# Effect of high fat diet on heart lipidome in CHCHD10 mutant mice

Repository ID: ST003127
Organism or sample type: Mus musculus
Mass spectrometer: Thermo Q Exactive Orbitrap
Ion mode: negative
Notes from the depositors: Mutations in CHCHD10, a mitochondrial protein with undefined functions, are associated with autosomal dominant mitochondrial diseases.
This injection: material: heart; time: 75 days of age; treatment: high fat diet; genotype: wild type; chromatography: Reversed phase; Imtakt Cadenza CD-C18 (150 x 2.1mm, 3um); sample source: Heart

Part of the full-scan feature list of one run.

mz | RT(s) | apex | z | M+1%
821.5906 | 1136 | 3.8e5 | - | -
872.5782 | 1136 | 2.1e5 | - | -
215.4677 | 1136 | 9.3e4 | - | -
283.2642 | 1136 | 8.2e4 | - | -
850.5014 | 1138 | 4.6e5 | - | -
870.5773 | 1138 | 4.0e5 | - | -
911.4669 | 1138 | 2.8e5 | 1 | 58
867.6313 | 1138 | 1.9e5 | - | -
215.4634 | 1138 | 6.9e4 | - | -
897.5960 | 1139 | 5.0e5 | - | -
766.0073 | 1139 | 2.8e5 | - | -
765.5288 | 1139 | 1.9e5 | - | -
220.1548 | 1139 | 6.7e4 | - | -
830.5440 | 1140 | 3.5e5 | - | -
860.5441 | 1140 | 3.2e5 | 1 | 79
214.1546 | 1140 | 5.0e4 | - | -
834.6005 | 1141 | 4.3e5 | 1 | 47
1540.1286 | 1141 | 2.2e5 | 1 | 78
852.5771 | 1142 | 1.2e5 | - | -
846.5758 | 1143 | 3.3e5 | - | -
797.5832 | 1143 | 2.8e5 | - | -
954.6252 | 1143 | 1.7e5 | - | -
233.1544 | 1143 | 1.1e5 | - | -
802.6188 | 1143 | 1.0e5 | - | -
1590.1474 | 1143 | 1.0e5 | - | -
873.6000 | 1144 | 4.0e5 | 1 | 58
858.5287 | 1144 | 3.3e5 | - | -
796.5830 | 1144 | 2.4e5 | - | -
902.5129 | 1144 | 1.9e5 | - | -
821.6393 | 1144 | 1.8e5 | - | -
848.5828 | 1144 | 1.8e5 | 1 | 57
760.5318 | 1144 | 1.6e5 | - | -
828.5739 | 1144 | 1.4e5 | - | -
772.5933 | 1146 | 1.5e5 | - | -
807.5841 | 1146 | 1.1e5 | - | -
1584.9356 | 1146 | 8.0e4 | 1 | 122
1555.1510 | 1147 | 3.9e5 | - | -
827.5134 | 1147 | 1.9e5 | - | -
1165.9905 | 1147 | 1.8e5 | - | -
1533.0742 | 1147 | 1.4e5 | - | -
1266.9843 | 1147 | 8.8e4 | - | -
894.6217 | 1148 | 3.6e5 | 1 | 45
873.6704 | 1148 | 2.4e5 | - | -
864.5773 | 1148 | 1.2e5 | - | -
574.4782 | 1149 | 1.4e5 | - | -
695.9944 | 1149 | 1.3e5 | - | -
592.5296 | 1150 | 2.8e5 | - | -
573.4852 | 1150 | 2.1e5 | - | -
826.4999 | 1150 | 1.5e5 | - | -
1280.0537 | 1150 | 1.3e5 | - | -
1494.0895 | 1151 | 3.7e5 | 1 | 111
536.5032 | 1151 | 3.6e5 | 1 | 25
1540.0733 | 1151 | 3.4e5 | 1 | 123
634.8806 | 1151 | 2.3e5 | - | -
818.5320 | 1153 | 5.5e5 | 1 | 41
1586.1519 | 1153 | 5.5e5 | 1 | 87
838.5425 | 1153 | 5.3e5 | - | -
650.4983 | 1153 | 4.8e5 | 1 | 32
904.5064 | 1153 | 4.7e5 | 1 | 42
1560.1341 | 1153 | 4.6e5 | 1 | 101
773.9765 | 1153 | 4.0e5 | - | -
775.0988 | 1153 | 4.0e5 | 2 | 152
961.6252 | 1153 | 3.8e5 | 1 | 56
1584.1342 | 1153 | 3.4e5 | 1 | 83
576.5432 | 1153 | 2.8e5 | 1 | 20
922.4757 | 1153 | 2.2e5 | - | -
713.5344 | 1153 | 2.1e5 | - | -
1548.0889 | 1153 | 2.0e5 | - | -
473.2828 | 1153 | 1.8e5 | - | -
1558.9186 | 1153 | 1.7e5 | 1 | 86
210.3881 | 1153 | 1.7e5 | - | -
567.5111 | 1153 | 1.5e5 | - | -
210.3830 | 1153 | 1.3e5 | - | -
209.6801 | 1153 | 7.6e4 | - | -
209.6761 | 1153 | 6.9e4 | - | -
572.4827 | 1154 | 4.6e5 | - | -
1312.0557 | 1154 | 4.5e5 | 1 | 118
775.1178 | 1154 | 4.2e5 | 3 | 106
1556.1064 | 1154 | 2.0e5 | - | -
874.4727 | 1154 | 1.9e5 | - | -
860.5228 | 1154 | 1.9e5 | - | -
221.1545 | 1154 | 1.6e5 | - | -
1580.1073 | 1155 | 2.4e5 | 1 | 60
840.5750 | 1155 | 1.8e5 | 1 | 61
712.5278 | 1156 | 4.7e5 | - | -
888.5283 | 1156 | 2.0e5 | - | -
866.5892 | 1156 | 1.9e5 | 1 | 59
813.5373 | 1156 | 1.3e5 | - | -
294.1790 | 1156 | 6.4e4 | - | -
858.5065 | 1157 | 3.6e5 | - | -
961.4786 | 1157 | 3.4e5 | 1 | 55
872.5204 | 1157 | 2.0e5 | - | -
1566.9687 | 1157 | 1.2e5 | - | -
1530.1138 | 1157 | 1.1e5 | - | -
859.5200 | 1158 | 5.1e5 | - | -
910.5234 | 1158 | 2.5e5 | 1 | 64
297.1528 | 1158 | 1.8e5 | - | -
650.9514 | 1158 | 1.3e5 | - | -
919.4726 | 1158 | 1.0e5 | - | -
481.3326 | 1158 | 7.6e4 | - | -
1339.0741 | 1159 | 1.6e5 | - | -
832.5014 | 1159 | 1.5e5 | - | -
932.6388 | 1159 | 1.4e5 | - | -
676.5138 | 1161 | 2.7e5 | 1 | 43
898.5808 | 1161 | 1.7e5 | - | -
1589.1637 | 1161 | 1.6e5 | - | -
1581.1711 | 1161 | 1.4e5 | - | -
562.5195 | 1161 | 1.2e5 | - | -
801.6107 | 1161 | 1.2e5 | - | -
593.5332 | 1161 | 8.8e4 | - | -
872.5945 | 1162 | 5.5e5 | 1 | 52
1365.9766 | 1162 | 5.1e5 | - | -
1590.0884 | 1162 | 1.3e5 | 1 | 115
807.5837 | 1162 | 9.8e4 | - | -
773.5328 | 1162 | 9.7e4 | - | -
723.5160 | 1162 | 9.5e4 | - | -
220.6587 | 1162 | 7.2e4 | - | -
1536.0997 | 1163 | 2.9e5 | 1 | 76
598.4983 | 1163 | 2.8e5 | - | -
822.6044 | 1163 | 2.2e5 | 1 | 69
1159.7188 | 1163 | 1.8e5 | 1 | 69
760.5305 | 1163 | 1.0e5 | - | -
829.5382 | 1163 | 7.7e4 | - | -
925.5952 | 1163 | 4.5e4 | - | -
876.5173 | 1164 | 3.4e5 | - | -
1209.7361 | 1164 | 2.6e5 | 1 | 77
810.6020 | 1164 | 2.2e5 | 1 | 68
886.5552 | 1164 | 1.0e5 | - | -
1265.8108 | 1165 | 2.5e5 | 1 | 75
979.6376 | 1165 | 1.9e5 | - | -
979.4882 | 1165 | 1.6e5 | 1 | 72
675.4967 | 1165 | 1.4e5 | - | -
1297.8361 | 1165 | 1.3e5 | - | -
299.2588 | 1165 | 9.3e4 | - | -
283.2640 | 1165 | 3.6e4 | - | -
922.5135 | 1166 | 3.2e5 | 1 | 64
791.9655 | 1166 | 2.0e5 | - | -
848.6197 | 1166 | 1.0e5 | - | -
1584.0987 | 1167 | 2.3e5 | 1 | 108
850.5122 | 1167 | 1.9e5 | 1 | 79
1578.1479 | 1167 | 1.9e5 | 1 | 96
885.5478 | 1167 | 1.5e5 | - | -
236.1051 | 1167 | 1.3e5 | - | -
892.4824 | 1167 | 8.8e4 | - | -
816.5564 | 1167 | 7.9e4 | - | -
762.5437 | 1169 | 5.3e5 | 1 | 57
890.5332 | 1169 | 1.9e5 | - | -
701.5107 | 1169 | 1.7e5 | - | -
1548.1228 | 1169 | 1.4e5 | - | -
980.6443 | 1169 | 1.2e5 | - | -
868.6038 | 1169 | 7.4e4 | - | -
1583.0875 | 1169 | 6.5e4 | - | -
928.5328 | 1170 | 4.5e5 | 1 | 43
730.5399 | 1170 | 4.1e5 | - | -
891.5979 | 1170 | 3.0e5 | 1 | 71
1281.8445 | 1170 | 2.0e5 | 1 | 103
757.5586 | 1170 | 1.8e5 | - | -
831.5537 | 1170 | 1.1e5 | - | -
850.5575 | 1170 | 1.0e5 | 1 | 59
294.1788 | 1170 | 9.8e4 | - | -
865.5798 | 1170 | 9.8e4 | - | -
633.8855 | 1170 | 9.7e4 | - | -
924.5971 | 1170 | 9.0e4 | - | -
755.5699 | 1170 | 8.2e4 | - | -
794.1356 | 1170 | 6.7e4 | - | -
732.5472 | 1170 | 6.4e4 | - | -
826.5611 | 1170 | 6.2e4 | - | -
853.5309 | 1171 | 8.8e4 | - | -
265.1477 | 1171 | 7.5e4 | - | -
481.3327 | 1171 | 5.6e4 | - | -
1566.0832 | 1172 | 1.9e5 | 1 | 82
858.5290 | 1172 | 1.5e5 | - | -
664.3095 | 1172 | 1.1e5 | - | -
1574.1272 | 1172 | 8.0e4 | - | -
738.5446 | 1172 | 6.9e4 | - | -
864.6120 | 1173 | 5.3e5 | 1 | 63
736.5714 | 1173 | 4.9e5 | 1 | 57
1494.0896 | 1173 | 1.4e5 | 1 | 109
760.5883 | 1173 | 1.1e5 | - | -
689.0074 | 1173 | 6.2e4 | - | -
1207.7167 | 1174 | 3.1e5 | 1 | 74
1526.0926 | 1174 | 2.8e5 | 1 | 111
1518.0904 | 1174 | 2.7e5 | 1 | 94
231.9316 | 1174 | 2.6e5 | - | -
731.5444 | 1174 | 2.1e5 | - | -
886.5195 | 1174 | 2.1e5 | 1 | 41
937.4804 | 1174 | 1.7e5 | 1 | 48
880.5023 | 1174 | 1.4e5 | - | -
634.8815 | 1174 | 1.4e5 | - | -
746.5503 | 1176 | 5.4e5 | 1 | 51
813.5403 | 1176 | 5.1e5 | 1 | 60
894.6240 | 1176 | 3.4e5 | 1 | 44
1452.0795 | 1176 | 3.0e5 | 1 | 80
962.6791 | 1176 | 2.8e5 | 1 | 54
1581.1649 | 1176 | 2.3e5 | - | -
937.6293 | 1176 | 2.0e5 | 1 | 71
1524.0770 | 1176 | 1.6e5 | 1 | 102
751.0820 | 1176 | 1.5e5 | - | -
1588.1583 | 1176 | 1.1e5 | 1 | 83
942.5694 | 1176 | 9.6e4 | - | -
303.2330 | 1176 | 3.7e4 | - | -
1554.1390 | 1177 | 4.8e5 | 1 | 92
839.5581 | 1177 | 2.3e5 | - | -
1478.0941 | 1177 | 1.3e5 | 1 | 117
750.0055 | 1177 | 1.2e5 | - | -
1488.1379 | 1178 | 2.2e5 | 1 | 104
703.5388 | 1178 | 1.7e5 | - | -
1381.8586 | 1179 | 1.9e5 | 1 | 92
884.5770 | 1179 | 1.8e5 | - | -
777.6374 | 1179 | 1.5e5 | - | -
1597.2118 | 1179 | 1.2e5 | - | -
798.5609 | 1179 | 8.6e4 | - | -
841.6139 | 1180 | 1.3e5 | - | -
1366.9795 | 1181 | 2.2e5 | - | -
1490.1450 | 1181 | 1.4e5 | - | -
1037.5884 | 1181 | 1.2e5 | - | -
1509.1738 | 1182 | 4.7e5 | 1 | 105
208.1545 | 1182 | 4.2e5 | - | -
1596.2058 | 1182 | 3.1e5 | - | -
1165.9896 | 1182 | 2.4e5 | - | -
962.5664 | 1182 | 2.1e5 | 1 | 67
208.4052 | 1182 | 2.0e5 | - | -
833.2295 | 1182 | 1.9e5 | - | -
890.5608 | 1182 | 1.0e5 | - | -
208.2799 | 1182 | 5.5e4 | - | -
1535.1874 | 1184 | 4.1e5 | 1 | 71
1355.8424 | 1184 | 3.8e5 | 1 | 68
1580.1639 | 1184 | 3.3e5 | - | -
1562.1515 | 1184 | 2.4e5 | 1 | 125
786.6021 | 1184 | 2.0e5 | - | -
968.5831 | 1184 | 2.0e5 | - | -
747.5161 | 1184 | 1.6e5 | - | -
870.6223 | 1184 | 1.5e5 | - | -
973.6884 | 1184 | 1.3e5 | - | -
946.5849 | 1184 | 1.2e5 | - | -
773.5321 | 1184 | 1.1e5 | - | -
204.4839 | 1184 | 4.3e4 | - | -
1562.2581 | 1185 | 3.9e5 | 1 | 110
916.5712 | 1185 | 3.8e5 | 1 | 67
584.5269 | 1185 | 3.7e5 | 1 | 44
200.9099 | 1185 | 1.1e5 | - | -
1237.7546 | 1185 | 9.1e4 | - | -
235.9257 | 1185 | 8.0e4 | - | -
1546.1194 | 1186 | 1.1e5 | 1 | 74
601.5168 | 1186 | 9.4e4 | - | -
1526.1706 | 1186 | 7.1e4 | - | -
820.5832 | 1187 | 3.8e5 | 1 | 38
872.6527 | 1187 | 1.5e5 | 1 | 62
969.5862 | 1187 | 1.4e5 | - | -
1483.9074 | 1187 | 1.0e5 | - | -
1552.1895 | 1187 | 8.1e4 | - | -
795.6359 | 1188 | 1.9e5 | 1 | 69
845.6325 | 1188 | 1.2e5 | - | -
939.6050 | 1188 | 7.0e4 | - | -
1553.2015 | 1189 | 3.2e5 | 1 | 78
857.5654 | 1189 | 1.6e5 | - | -
918.5805 | 1189 | 1.1e5 | - | -
214.6587 | 1189 | 3.6e4 | - | -
848.5955 | 1190 | 3.6e5 | - | -
1514.1515 | 1190 | 3.5e5 | 1 | 122
1542.1756 | 1190 | 2.0e5 | 1 | 43
1537.2089 | 1190 | 1.8e5 | 1 | 103
1579.2179 | 1190 | 1.3e5 | - | -
1548.1315 | 1190 | 1.1e5 | - | -
1480.1073 | 1190 | 7.6e4 | 1 | 92
1570.1144 | 1190 | 6.5e4 | 1 | 131
1588.2697 | 1190 | 6.3e4 | - | -
923.6468 | 1192 | 3.4e5 | 1 | 49
1485.1748 | 1192 | 3.2e5 | 1 | 74
866.5911 | 1192 | 3.1e5 | 1 | 59
1522.1220 | 1192 | 3.0e5 | 1 | 77
798.6023 | 1192 | 2.5e5 | 1 | 56
769.6188 | 1192 | 2.4e5 | 1 | 50
1454.0984 | 1192 | 2.2e5 | 1 | 91
1512.1965 | 1192 | 2.1e5 | 1 | 48
836.5431 | 1192 | 2.0e5 | - | -
1235.7500 | 1192 | 1.9e5 | 1 | 72
1478.0958 | 1192 | 1.3e5 | - | -
1506.1255 | 1192 | 1.2e5 | 1 | 72
930.5462 | 1192 | 1.2e5 | - | -
888.6034 | 1192 | 1.2e5 | - | -
942.5850 | 1192 | 9.8e4 | - | -
1502.0949 | 1192 | 9.7e4 | - | -
988.5816 | 1192 | 8.4e4 | - | -
886.5583 | 1192 | 8.4e4 | - | -
924.5291 | 1192 | 8.0e4 | 1 | 70
913.6291 | 1192 | 7.2e4 | - | -
1263.0732 | 1193 | 1.3e5 | 1 | 75
730.5572 | 1193 | 9.9e4 | - | -
821.5518 | 1193 | 9.7e4 | - | -
856.5047 | 1193 | 9.4e4 | 1 | 53
1575.1541 | 1193 | 7.6e4 | - | -
959.6046 | 1193 | 5.8e4 | - | -
283.2642 | 1193 | 4.8e4 | - | -
613.5164 | 1194 | 3.1e5 | 1 | 38
819.6162 | 1194 | 2.0e5 | - | -
842.6295 | 1194 | 1.8e5 | 1 | 50
862.5203 | 1194 | 1.7e5 | 1 | 47
535.5202 | 1194 | 1.4e5 | 1 | 34
994.5987 | 1194 | 1.4e5 | 1 | 52
943.6006 | 1194 | 1.3e5 | - | -
810.5022 | 1194 | 9.9e4 | - | -
681.5242 | 1194 | 8.8e4 | - | -
916.6440 | 1194 | 7.1e4 | - | -
1494.0921 | 1194 | 7.0e4 | - | -
631.5239 | 1194 | 5.8e4 | - | -
587.5018 | 1194 | 5.5e4 | - | -
1331.0994 | 1194 | 4.6e4 | - | -
731.5165 | 1194 | 4.6e4 | - | -
1279.8271 | 1195 | 3.8e5 | 1 | 74
847.5692 | 1195 | 1.4e5 | - | -
879.5471 | 1195 | 1.4e5 | 1 | 62
722.6057 | 1195 | 1.1e5 | - | -
586.4971 | 1195 | 8.5e4 | - | -
847.6973 | 1195 | 6.5e4 | - | -
838.5971 | 1195 | 5.0e4 | - | -
1518.0885 | 1195 | 4.3e4 | - | -
866.6292 | 1196 | 3.6e5 | 1 | 61
811.5249 | 1196 | 3.3e5 | 1 | 40
625.5533 | 1196 | 1.1e5 | 1 | 38
965.6199 | 1196 | 9.2e4 | - | -
861.7142 | 1196 | 5.2e4 | - | -
931.5493 | 1196 | 4.8e4 | - | -
675.5361 | 1196 | 4.3e4 | - | -
695.5043 | 1197 | 2.6e5 | 1 | 61
890.6309 | 1197 | 1.1e5 | 1 | 78
784.5044 | 1197 | 7.5e4 | 1 | 57
889.6081 | 1197 | 6.2e4 | - | -
853.5325 | 1197 | 5.5e4 | - | -
910.5210 | 1197 | 5.3e4 | - | -
1233.7342 | 1197 | 4.9e4 | - | -
907.6278 | 1197 | 4.4e4 | - | -
1592.1909 | 1197 | 3.7e4 | - | -
722.5504 | 1199 | 3.7e5 | 1 | 48
628.5528 | 1199 | 2.5e5 | 1 | 39
645.5426 | 1199 | 2.0e5 | 1 | 48
896.6397 | 1199 | 1.6e5 | - | -
851.5191 | 1199 | 8.6e4 | - | -
887.5584 | 1199 | 6.7e4 | - | -
944.6028 | 1199 | 6.3e4 | - | -
915.6266 | 1199 | 6.3e4 | - | -
877.5326 | 1199 | 5.6e4 | - | -
1526.0936 | 1199 | 3.8e4 | 1 | 114
870.5652 | 1200 | 1.1e5 | - | -
859.5258 | 1200 | 1.0e5 | - | -
1505.1139 | 1200 | 9.3e4 | - | -
1331.8203 | 1200 | 8.2e4 | 1 | 76
618.5243 | 1200 | 7.5e4 | - | -
1535.1870 | 1200 | 5.6e4 | - | -
749.5695 | 1200 | 4.5e4 | - | -
924.5960 | 1200 | 4.2e4 | - | -
966.6246 | 1200 | 4.2e4 | - | -
696.5396 | 1200 | 3.8e4 | - | -
648.9555 | 1200 | 3.8e4 | - | -
806.5682 | 1201 | 3.5e5 | 1 | 52
825.6061 | 1201 | 3.4e5 | 1 | 64
810.5299 | 1201 | 1.2e5 | - | -
1561.2062 | 1201 | 1.1e5 | - | -
1238.7698 | 1201 | 5.4e4 | - | -
963.4947 | 1201 | 5.4e4 | 1 | 82
1576.1034 | 1201 | 5.2e4 | 1 | 126
886.5197 | 1201 | 5.2e4 | - | -
651.9510 | 1201 | 4.7e4 | - | -
924.4922 | 1201 | 4.5e4 | - | -
407.2821 | 1201 | 3.6e4 | - | -
912.5364 | 1202 | 3.7e5 | 1 | 52
980.5243 | 1202 | 7.9e4 | 1 | 70
902.5119 | 1202 | 6.8e4 | 1 | 89
612.5137 | 1202 | 6.7e4 | - | -
1528.1116 | 1202 | 6.7e4 | 1 | 76
1591.1861 | 1202 | 5.2e4 | - | -
946.5150 | 1202 | 5.1e4 | - | -
1573.1390 | 1202 | 4.4e4 | - | -
839.5606 | 1203 | 2.9e5 | 1 | 49
622.5426 | 1203 | 2.5e5 | 1 | 52
639.5327 | 1203 | 2.3e5 | 1 | 40
1554.1259 | 1203 | 2.2e5 | 1 | 82
918.6606 | 1203 | 2.1e5 | 1 | 71
906.5161 | 1203 | 1.2e5 | - | -
929.5279 | 1203 | 1.1e5 | 1 | 55
1496.1066 | 1203 | 9.1e4 | - | -
928.5103 | 1203 | 5.0e4 | - | -
1531.1290 | 1203 | 3.9e4 | - | -
786.5276 | 1204 | 2.2e5 | 1 | 48
1544.1037 | 1204 | 1.4e5 | 1 | 79
843.5368 | 1204 | 1.4e5 | - | -
776.5016 | 1204 | 1.4e5 | 1 | 44
715.5766 | 1204 | 1.1e5 | 1 | 28
782.5703 | 1204 | 1.0e5 | 1 | 33
584.5260 | 1204 | 7.7e4 | - | -
797.5502 | 1204 | 7.6e4 | - | -
601.5160 | 1204 | 7.2e4 | - | -
1552.1079 | 1204 | 7.0e4 | - | -
836.5213 | 1204 | 6.1e4 | - | -
963.6447 | 1204 | 5.4e4 | - | -
888.5734 | 1204 | 5.3e4 | - | -
767.6061 | 1204 | 4.6e4 | - | -
919.5021 | 1204 | 4.6e4 | - | -
1547.1210 | 1204 | 4.6e4 | - | -
927.5159 | 1204 | 3.6e4 | - | -
